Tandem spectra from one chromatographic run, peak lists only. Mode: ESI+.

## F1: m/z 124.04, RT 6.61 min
102.97:93 113.96:90 124.01:168 124.04:999 124.07:107 124.09:79

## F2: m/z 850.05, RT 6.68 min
247.00:108 299.26:133 348.98:136 460.99:136 500.98:119 583.06:140 662.14:119 675.97:150 683.63:136 808.00:999 808.94:122 808.98:255 847.37:129 850.05:479

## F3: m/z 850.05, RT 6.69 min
185.95:105 208.93:94 318.99:91 320.91:160 382.28:86 385.28:105 501.03:91 553.08:94 675.97:221 807.88:100 808.00:999 809.01:224 843.49:91 850.05:410

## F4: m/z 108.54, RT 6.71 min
76.93:67 86.51:80 87.00:62 89.60:31 95.51:138 96.01:80 97.51:182 97.69:42 98.01:83 98.49:60 98.51:999 108.34:60 108.52:78

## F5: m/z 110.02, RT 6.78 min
87.01:367 87.51:55 95.01:60 96.01:474 96.51:57 97.52:135 98.01:47 98.49:101 98.51:999 99.01:68 107.01:73 109.91:60 110.02:91 110.07:83

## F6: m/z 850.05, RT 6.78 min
156.03:133 173.26:133 229.14:146 236.95:129 289.03:129 362.89:129 438.84:138 518.97:150 519.24:142 543.96:210 808.00:999 808.99:311 849.98:150 850.05:332

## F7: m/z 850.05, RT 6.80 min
218.08:75 257.46:90 285.20:80 296.93:72 312.11:75 373.00:92 440.98:75 563.97:92 569.55:77 643.83:75 808.00:999 809.00:174 849.97:142 850.05:212

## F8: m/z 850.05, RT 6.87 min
236.93:74 239.01:69 245.93:105 359.95:91 451.95:79 501.05:76 584.02:72 675.98:136 676.29:76 695.15:72 808.00:999 808.99:122 847.50:84 850.04:335

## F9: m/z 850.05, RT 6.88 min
97.99:65 494.11:68 530.67:70 585.00:72 675.97:92 721.21:75 755.11:75 766.03:80 789.20:75 807.13:89 808.00:999 808.94:125 808.99:72 850.05:280

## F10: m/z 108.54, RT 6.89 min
87.00:283 96.01:166 97.51:117 98.14:82 98.51:999 104.02:102 106.52:99

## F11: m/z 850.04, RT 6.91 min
281.03:93 329.52:80 383.26:85 469.42:80 503.29:107 528.48:88 662.99:88 675.98:96 733.38:93 807.94:91 808.00:999 809.01:118 848.08:107 850.05:430

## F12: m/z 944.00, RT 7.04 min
100.11:108 203.02:108 222.94:132 249.41:95 263.01:95 279.99:98 460.41:108 483.12:101 695.93:98 855.40:101 889.66:138 941.55:101 943.84:95 943.99:999

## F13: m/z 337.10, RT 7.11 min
166.85:98 169.01:94 231.92:120 233.04:152 237.11:129 242.41:165 252.91:107 277.18:107 290.42:138 308.94:94 328.08:125 332.58:98 337.11:999 337.24:103

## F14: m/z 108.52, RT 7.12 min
80.99:45 87.01:561 95.01:104 96.01:323 97.40:93 97.46:59 98.51:999 98.54:48 98.63:67 105.01:115

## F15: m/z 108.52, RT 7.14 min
78.00:171 87.01:104 90.50:153 96.01:126 97.01:157 98.02:144 98.51:999 100.22:72 105.01:117

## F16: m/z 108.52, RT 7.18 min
87.01:67 96.00:86 96.52:81 97.51:46 98.51:999 99.01:64 105.03:54

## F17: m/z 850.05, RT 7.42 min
148.37:104 193.02:83 256.96:114 299.94:78 423.04:80 674.38:106 708.47:83 782.84:78 805.41:106 807.03:75 808.00:999 809.01:326 850.00:96 850.05:401

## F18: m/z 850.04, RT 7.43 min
186.09:80 233.20:96 247.20:94 429.97:112 438.95:110 504.19:94 515.97:86 675.98:145 748.87:104 783.03:86 784.94:88 808.00:999 809.00:450 850.06:439

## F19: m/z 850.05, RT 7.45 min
97.83:107 209.93:141 318.49:124 335.03:121 360.93:107 472.94:117 512.04:107 533.43:107 655.96:134 675.97:144 748.17:117 808.00:999 809.01:134 850.04:355

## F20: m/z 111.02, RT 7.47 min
88.00:170 96.01:358 96.51:88 97.01:261 97.03:167 98.51:673 98.64:79 99.02:133 99.51:389 100.02:82 101.01:108 107.01:94 108.52:999 109.51:97

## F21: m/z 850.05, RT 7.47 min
177.00:67 247.02:77 254.98:65 275.93:63 287.94:67 299.92:63 319.94:78 476.76:75 575.47:61 655.98:73 696.01:122 756.60:80 808.00:999 850.04:465

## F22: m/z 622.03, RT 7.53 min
214.99:76 269.94:78 286.88:76 289.94:103 341.85:76 349.96:112 387.95:117 414.96:87 422.36:78 525.52:71 540.00:202 619.36:190 622.03:999 622.14:76

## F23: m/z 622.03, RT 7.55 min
247.93:75 289.95:96 290.93:53 309.02:53 312.94:63 345.17:58 455.98:66 524.50:127 540.01:130 558.98:53 619.33:88 619.38:109 621.91:71 622.03:999

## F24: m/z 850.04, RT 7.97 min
133.10:64 236.96:101 271.22:86 484.87:72 543.96:64 563.97:70 583.97:64 623.21:88 675.98:74 807.85:90 808.00:999 809.00:144 847.02:82 850.05:243

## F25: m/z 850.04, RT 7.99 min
212.04:67 349.28:50 388.31:52 490.23:52 563.97:133 580.58:48 747.12:59 792.54:59 805.11:55 808.00:999 808.99:190 831.46:80 846.17:55 850.05:373

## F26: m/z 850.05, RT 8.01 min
120.08:57 366.13:73 385.28:104 411.96:63 415.93:71 431.54:57 431.94:59 675.98:70 751.72:97 766.40:83 785.04:59 807.99:999 809.01:115 850.03:316

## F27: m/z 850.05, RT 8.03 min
137.13:155 155.01:208 251.17:155 323.13:181 523.95:168 563.98:195 579.60:150 675.99:168 693.87:159 807.88:168 808.01:999 809.02:208 828.62:168 850.05:734

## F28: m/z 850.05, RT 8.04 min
357.71:92 359.95:154 361.00:95 375.97:112 385.27:192 552.16:86 652.47:100 675.97:127 690.11:92 808.00:999 808.99:257 833.58:95 848.55:160 850.05:174

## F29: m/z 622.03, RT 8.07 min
155.01:140 167.14:61 206.99:65 208.01:68 288.93:56 371.98:70 374.91:56 491.96:70 524.50:93 540.01:161 562.86:58 585.56:70 619.37:63 622.03:999

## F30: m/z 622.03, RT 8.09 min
167.96:48 274.93:54 289.95:56 311.95:53 328.02:54 394.01:44 413.98:51 466.41:44 477.99:104 540.01:53 543.99:47 619.36:56 621.94:87 622.03:999

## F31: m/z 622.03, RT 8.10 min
84.71:69 155.01:123 188.00:74 212.92:69 413.85:58 475.99:72 494.99:65 521.37:71 539.99:102 585.04:60 594.49:82 619.35:63 621.95:72 622.03:999

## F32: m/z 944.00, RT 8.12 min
90.40:112 148.95:99 186.12:90 267.48:87 470.56:90 552.03:90 762.11:99 762.80:90 764.10:136 775.59:96 852.79:121 863.20:90 940.57:90 943.99:999

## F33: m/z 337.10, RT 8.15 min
122.03:119 194.99:119 212.98:140 267.88:99 294.01:144 294.12:99 306.09:185 315.16:140 331.22:160 332.62:119 335.12:103 335.22:201 337.10:999 337.22:222

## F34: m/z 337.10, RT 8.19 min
85.07:142 212.01:142 212.93:125 234.93:172 275.91:134 290.90:134 298.14:125 310.92:194 313.08:151 313.21:125 317.19:129 329.19:125 335.16:146 337.11:999

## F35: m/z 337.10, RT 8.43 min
121.51:144 139.03:109 192.93:139 205.15:139 223.17:184 254.85:129 308.93:144 317.09:283 319.28:164 324.53:124 331.23:139 335.20:104 335.23:119 337.10:999

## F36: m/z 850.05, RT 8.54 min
143.08:95 184.07:124 243.94:88 385.28:265 386.28:152 446.43:88 583.95:88 615.10:129 675.98:162 772.76:95 800.16:90 808.00:999 809.01:139 850.05:682

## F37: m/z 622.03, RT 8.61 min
115.09:56 212.91:77 232.93:63 245.94:86 274.92:60 293.89:63 413.97:65 446.70:58 513.28:62 540.02:181 603.07:63 619.38:77 620.38:110 622.03:999

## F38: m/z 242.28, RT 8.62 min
80.95:117 85.10:109 133.97:117 137.86:105 143.01:82 191.07:70 196.97:62 237.44:164 240.08:137 242.25:109 242.29:999

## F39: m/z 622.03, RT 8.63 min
210.89:71 245.93:133 247.93:75 289.95:63 373.97:73 413.97:65 476.00:85 514.59:60 523.74:57 540.00:60 619.35:57 619.45:73 621.96:81 622.03:999

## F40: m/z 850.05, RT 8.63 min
417.86:94 446.20:94 501.02:94 528.29:119 651.65:88 675.98:143 693.97:91 715.06:91 727.21:149 731.75:100 807.94:189 808.01:999 808.99:116 850.05:941

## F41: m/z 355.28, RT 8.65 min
157.58:169 215.11:135 215.99:139 221.15:118 287.97:143 294.03:105 304.11:160 313.21:105 317.07:126 331.18:122 331.31:148 335.95:105 353.15:126 355.28:999

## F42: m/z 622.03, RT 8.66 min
115.09:83 125.99:83 204.98:83 207.99:83 455.99:76 457.63:103 471.61:76 541.56:76 593.11:74 607.40:80 619.37:74 619.44:120 621.95:114 622.03:999

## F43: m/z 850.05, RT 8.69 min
144.06:99 383.02:125 385.28:181 391.95:105 461.00:96 686.35:96 694.00:139 754.74:105 807.94:99 808.00:999 808.99:246 831.50:170 840.43:105 850.06:323

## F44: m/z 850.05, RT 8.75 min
183.95:97 185.95:103 262.25:131 319.94:106 385.23:142 385.27:225 386.28:161 410.32:103 431.95:120 557.45:147 675.98:111 808.00:999 809.01:320 850.05:437

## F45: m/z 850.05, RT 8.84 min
187.15:91 245.93:91 310.87:77 359.95:86 385.27:290 386.29:82 435.32:77 445.89:93 535.52:91 675.98:84 808.00:999 808.08:79 809.01:84 850.06:267

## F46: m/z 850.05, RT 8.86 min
121.85:93 155.02:88 261.01:79 302.19:118 331.26:86 385.27:162 386.27:132 675.98:90 695.17:83 808.00:999 808.98:114 809.01:123 849.94:79 850.05:559

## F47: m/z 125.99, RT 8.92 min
84.96:999 101.95:83 115.96:125 116.97:180 118.97:148

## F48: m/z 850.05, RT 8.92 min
204.09:87 342.11:104 385.28:272 563.96:118 656.00:83 675.98:262 676.96:75 807.91:104 808.00:999 809.01:249 810.38:79 831.51:89 850.00:87 850.05:390

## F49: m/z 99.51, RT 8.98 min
74.94:149 84.00:184 87.00:198 93.00:177 97.01:418 97.51:255 99.51:999

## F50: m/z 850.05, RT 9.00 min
87.04:74 204.09:122 246.92:95 385.28:188 429.54:74 440.10:80 503.93:130 572.05:78 675.98:178 805.53:114 808.00:999 809.00:130 846.59:202 850.05:299

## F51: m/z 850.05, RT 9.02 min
262.25:115 385.27:290 450.95:106 676.00:137 677.00:91 678.93:101 693.99:93 764.83:91 796.26:101 808.00:999 808.99:98 846.59:172 847.61:133 850.04:795

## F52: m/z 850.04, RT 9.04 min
131.09:95 138.05:93 385.28:180 391.93:103 474.01:98 496.13:93 527.56:142 543.95:95 805.53:114 808.01:999 809.03:193 833.51:98 846.59:109 850.05:515

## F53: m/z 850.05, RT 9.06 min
81.07:106 87.05:137 119.09:112 262.24:134 264.01:112 346.10:128 385.21:131 385.28:398 805.52:140 808.01:999 809.00:373 846.59:213 847.56:146 850.05:425

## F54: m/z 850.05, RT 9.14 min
215.18:122 262.25:304 270.15:115 274.47:112 385.27:157 468.60:112 508.73:112 563.95:112 605.43:106 655.97:109 675.99:135 808.00:999 808.99:186 850.04:544

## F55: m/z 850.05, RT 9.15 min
104.11:64 129.99:83 269.22:64 385.28:223 386.27:205 483.21:66 655.97:86 675.97:85 755.88:73 808.00:999 809.00:148 841.58:86 847.60:71 850.06:222

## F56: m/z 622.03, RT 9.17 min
247.93:106 266.93:69 269.93:91 297.63:77 339.29:61 357.30:55 383.61:69 540.00:118 575.44:63 618.51:57 619.40:77 620.30:91 621.91:79 622.03:999

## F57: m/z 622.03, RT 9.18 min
127.20:57 245.94:49 247.93:59 263.28:53 289.93:62 348.17:49 393.97:54 540.00:141 540.13:51 567.96:51 568.97:70 596.15:53 619.36:102 622.03:999

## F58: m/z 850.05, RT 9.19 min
138.05:85 184.07:66 263.25:91 385.27:454 520.53:87 522.28:89 543.97:68 655.98:110 675.99:118 808.00:999 809.00:186 835.59:93 847.51:72 850.04:224

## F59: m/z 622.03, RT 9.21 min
95.09:69 211.96:55 215.92:55 228.98:55 234.96:59 393.97:102 514.69:62 540.00:139 558.03:73 619.38:61 620.37:64 621.90:57 621.95:107 622.03:999

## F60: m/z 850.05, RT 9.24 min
105.07:90 185.17:93 319.93:95 385.27:115 386.27:88 519.26:90 538.51:95 543.96:118 675.97:95 780.35:98 808.00:999 809.00:213 834.54:110 850.04:293

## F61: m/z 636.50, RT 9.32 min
112.99:111 124.11:100 194.03:94 266.29:114 267.28:111 327.31:108 500.94:100 520.51:108 538.44:100 538.52:999 539.52:621 582.46:97 618.49:132 636.49:378

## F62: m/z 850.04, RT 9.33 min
184.12:77 234.96:75 238.24:79 252.87:84 299.93:124 305.13:72 311.24:93 319.93:103 385.27:226 386.27:124 716.03:96 808.00:999 809.00:124 850.05:320

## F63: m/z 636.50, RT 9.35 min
81.07:65 266.28:225 284.30:93 326.31:132 379.07:69 510.14:76 520.50:74 538.46:71 538.52:999 539.52:368 540.52:78 569.75:91 619.46:67 636.49:296

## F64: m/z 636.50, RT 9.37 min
155.01:79 252.29:72 266.28:93 326.31:89 354.63:70 493.71:70 520.50:97 521.52:79 538.52:999 539.47:81 539.53:394 540.53:75 551.55:70 636.50:261

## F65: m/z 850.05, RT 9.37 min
99.48:101 155.01:114 212.14:83 245.93:109 262.25:81 385.27:309 386.28:157 451.95:144 543.32:99 675.97:190 699.20:86 808.01:999 809.00:185 850.05:258

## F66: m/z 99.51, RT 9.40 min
88.00:208 88.51:169 90.50:195 92.01:240 94.94:149 96.01:552 97.01:130 97.53:208 99.51:999

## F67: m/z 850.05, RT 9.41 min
173.02:168 364.61:187 385.27:336 386.29:205 468.34:219 471.97:247 543.97:224 675.98:318 687.24:159 798.42:182 808.00:999 808.99:233 834.57:177 850.04:514

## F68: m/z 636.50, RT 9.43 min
184.07:76 216.97:52 267.29:56 294.26:55 326.32:77 327.31:57 520.51:60 538.52:999 539.52:372 539.56:104 540.52:56 589.08:53 593.01:52 636.49:257

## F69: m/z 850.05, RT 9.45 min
237.10:78 262.25:104 293.24:97 299.93:85 385.28:242 386.28:131 563.96:90 589.55:90 655.97:85 807.91:127 808.00:999 809.00:247 809.97:99 850.06:542

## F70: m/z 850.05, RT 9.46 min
138.05:117 173.13:83 198.97:69 313.26:77 319.93:69 339.16:81 385.27:229 386.28:106 414.28:71 437.00:71 808.00:999 809.01:173 810.01:79 850.05:242

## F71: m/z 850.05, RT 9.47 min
223.14:77 385.27:148 386.28:90 520.51:71 543.96:63 587.53:63 610.65:60 655.99:71 675.94:87 675.98:140 808.01:999 832.50:63 834.52:85 850.05:425

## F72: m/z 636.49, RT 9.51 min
240.24:56 266.28:77 308.30:153 311.85:66 313.27:75 317.06:87 506.08:58 520.52:178 538.45:64 538.52:999 539.46:56 539.52:307 619.29:67 636.49:414

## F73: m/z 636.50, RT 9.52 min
109.10:56 172.12:74 266.28:143 284.30:83 308.30:118 309.30:54 326.30:132 422.82:56 520.51:190 538.52:999 539.53:430 540.53:151 558.91:60 636.49:405

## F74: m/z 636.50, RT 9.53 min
266.29:155 284.29:63 326.31:133 327.31:57 395.93:63 459.17:61 497.61:61 502.49:57 520.52:112 538.52:999 539.52:326 629.83:68 634.44:60 636.50:194

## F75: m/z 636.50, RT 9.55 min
121.06:82 250.02:55 266.28:82 312.28:75 315.10:55 366.04:55 389.35:44 406.27:44 520.52:243 538.52:999 539.53:397 540.53:137 633.42:50 636.50:248

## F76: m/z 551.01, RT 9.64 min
204.03:136 224.03:136 325.49:136 393.83:141 415.05:146 440.15:156 483.41:185 486.59:171 528.00:429 529.01:171 537.00:999 537.51:239 538.00:278 539.52:151

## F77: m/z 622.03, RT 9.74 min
246.98:103 267.94:76 270.91:67 297.29:62 333.94:72 339.00:65 367.49:67 393.97:121 475.99:65 551.20:72 593.60:76 619.36:101 620.36:71 622.03:999

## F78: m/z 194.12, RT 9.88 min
133.07:92 133.93:97 149.97:118 151.10:139 151.94:50 172.97:193 174.90:122 194.11:999

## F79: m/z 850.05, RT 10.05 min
130.07:74 174.99:67 244.95:69 248.93:74 302.46:67 385.28:71 386.27:112 408.29:90 543.96:149 705.53:72 808.00:999 809.01:153 849.99:145 850.05:155

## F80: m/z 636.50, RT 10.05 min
108.08:88 266.29:138 308.30:151 444.73:82 520.51:168 538.52:999 539.52:502 540.53:75 551.43:90 559.76:69 596.25:69 604.50:75 618.47:71 636.51:304

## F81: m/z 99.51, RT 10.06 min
88.95:169 92.95:117 96.01:143 97.01:597 99.30:156 99.51:999

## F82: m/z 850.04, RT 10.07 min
183.01:75 262.25:106 293.22:77 324.22:87 385.28:202 435.10:82 509.05:73 543.97:110 570.36:106 675.98:202 808.00:999 809.00:213 847.55:124 850.04:593

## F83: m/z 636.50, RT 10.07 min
185.74:53 241.93:37 267.28:56 308.30:113 313.26:50 326.30:94 331.21:62 478.23:47 520.51:79 538.46:45 538.52:999 539.52:388 600.49:45 636.49:177

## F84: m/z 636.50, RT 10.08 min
123.12:91 266.29:97 267.29:71 300.23:71 313.27:115 326.32:144 341.61:77 520.52:254 521.52:104 536.50:69 538.52:999 539.53:248 618.48:69 636.49:210

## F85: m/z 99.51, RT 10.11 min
97.01:756 98.01:375 99.51:999

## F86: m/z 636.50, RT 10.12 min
266.29:52 284.30:90 308.29:74 326.30:112 327.32:49 412.19:68 490.15:57 521.52:57 529.58:57 538.52:999 539.53:156 540.52:92 544.75:52 636.50:307

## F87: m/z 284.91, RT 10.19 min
81.07:481 92.98:555 116.98:832 206.91:574 207.95:444 233.90:574 235.88:444 237.93:462 243.88:999 251.91:888 253.90:444 261.89:444 285.21:500 285.30:629

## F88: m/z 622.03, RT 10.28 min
175.13:108 233.17:179 291.19:68 339.29:66 352.03:66 412.00:63 448.12:71 477.99:100 531.31:71 540.01:105 559.07:76 619.37:86 621.98:113 622.03:999

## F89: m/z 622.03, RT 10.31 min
108.09:101 175.13:107 184.08:79 204.15:103 234.97:84 245.94:116 349.25:66 402.77:64 509.06:66 567.73:66 619.30:66 620.38:75 621.95:105 622.03:999

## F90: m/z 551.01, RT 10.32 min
87.04:594 118.99:310 133.97:362 151.99:310 208.11:233 229.91:370 299.93:293 449.30:370 495.24:241 527.99:999 536.99:698 537.99:267 539.50:560 547.49:258

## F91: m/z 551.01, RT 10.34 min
87.04:652 95.01:347 115.96:703 244.06:408 249.84:326 372.69:367 423.19:387 507.94:408 511.69:377 528.00:550 530.01:387 536.99:999 540.14:408 550.87:540

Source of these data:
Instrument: maXis
Study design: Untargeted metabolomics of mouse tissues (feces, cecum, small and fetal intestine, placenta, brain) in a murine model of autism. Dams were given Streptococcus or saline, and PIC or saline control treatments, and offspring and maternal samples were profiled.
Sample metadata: run type: blank
Title: CalTech murine model autism study
Repository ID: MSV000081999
